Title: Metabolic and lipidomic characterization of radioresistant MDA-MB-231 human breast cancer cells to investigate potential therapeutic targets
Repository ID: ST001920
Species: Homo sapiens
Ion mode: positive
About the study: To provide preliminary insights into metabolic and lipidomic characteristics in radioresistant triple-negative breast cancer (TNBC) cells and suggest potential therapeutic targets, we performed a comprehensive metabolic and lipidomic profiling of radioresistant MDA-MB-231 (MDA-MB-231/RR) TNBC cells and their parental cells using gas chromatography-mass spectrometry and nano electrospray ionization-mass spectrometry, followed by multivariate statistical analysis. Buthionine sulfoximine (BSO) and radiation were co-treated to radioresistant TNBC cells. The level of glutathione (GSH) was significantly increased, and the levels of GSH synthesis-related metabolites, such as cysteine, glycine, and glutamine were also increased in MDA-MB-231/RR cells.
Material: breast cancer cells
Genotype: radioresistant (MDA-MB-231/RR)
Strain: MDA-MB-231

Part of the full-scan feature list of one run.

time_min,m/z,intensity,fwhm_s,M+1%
1.77,801.5,4.4e4,1,-
1.77,800.8,4.2e4,1,-
1.77,801.2,4.2e4,1,-
1.77,732.6,3.9e4,1,48
1.77,761.5,3.9e4,1,55
1.77,818.6,3.7e4,2,-
1.77,1011.0,6.9e4,1,-
1.78,1013.3,5.8e4,2,-
1.78,1013.0,4.3e4,1,-
1.78,787.3,7.1e4,2,63
1.78,800.8,3.7e4,1,-
1.78,786.7,8.8e4,1,-
1.78,507.6,4.6e4,2,28
1.81,802.6,4.5e4,0,-
1.85,801.5,4.4e4,5,-
1.85,1011.1,1.1e5,3,-
1.85,818.8,4.7e4,5,67
1.85,761.2,4.3e4,2,63
1.85,819.5,3.9e4,2,-
1.86,800.6,6.0e4,4,59
1.86,818.5,4.1e4,3,-
1.86,801.3,5.4e4,2,-
1.86,761.4,4.8e4,10,-
1.86,786.4,8.6e4,3,-
1.87,1011.5,9.1e4,1,-
1.87,800.4,5.0e4,7,-
1.87,760.8,7.8e4,1,-
1.87,732.5,5.0e4,5,62
1.87,758.6,3.6e4,6,-
1.87,563.3,3.6e4,1,-
1.88,1011.3,1.1e5,5,89
1.88,786.7,1.0e5,2,-
1.89,1011.0,7.8e4,1,-
1.89,507.7,5.6e4,1,34
1.89,804.4,4.3e4,1,-
1.90,760.5,9.2e4,6,-
1.90,803.7,6.0e4,6,-
1.90,786.7,1.0e5,7,-
1.91,789.0,4.7e4,9,52
1.91,1013.4,6.0e4,6,-
1.91,802.4,5.2e4,2,-
1.92,1010.6,5.9e4,5,-
1.92,507.7,4.2e4,1,-
1.92,785.9,4.6e4,3,-
1.92,761.2,3.8e4,1,-
1.92,787.9,7.7e4,6,-
1.92,819.7,3.6e4,4,-
1.93,786.7,1.1e5,2,-
1.94,1011.5,1.0e5,5,-
1.94,804.5,4.8e4,2,-
1.94,804.1,4.7e4,5,-
1.95,563.1,3.7e4,6,-
1.96,802.7,5.9e4,1,-
1.96,761.6,5.7e4,8,-
1.96,786.1,5.8e4,2,-
1.97,800.9,6.5e4,1,-
1.97,1011.1,1.0e5,1,-
1.97,803.5,6.9e4,1,-
1.97,732.6,5.9e4,2,-
1.98,818.7,4.3e4,1,-
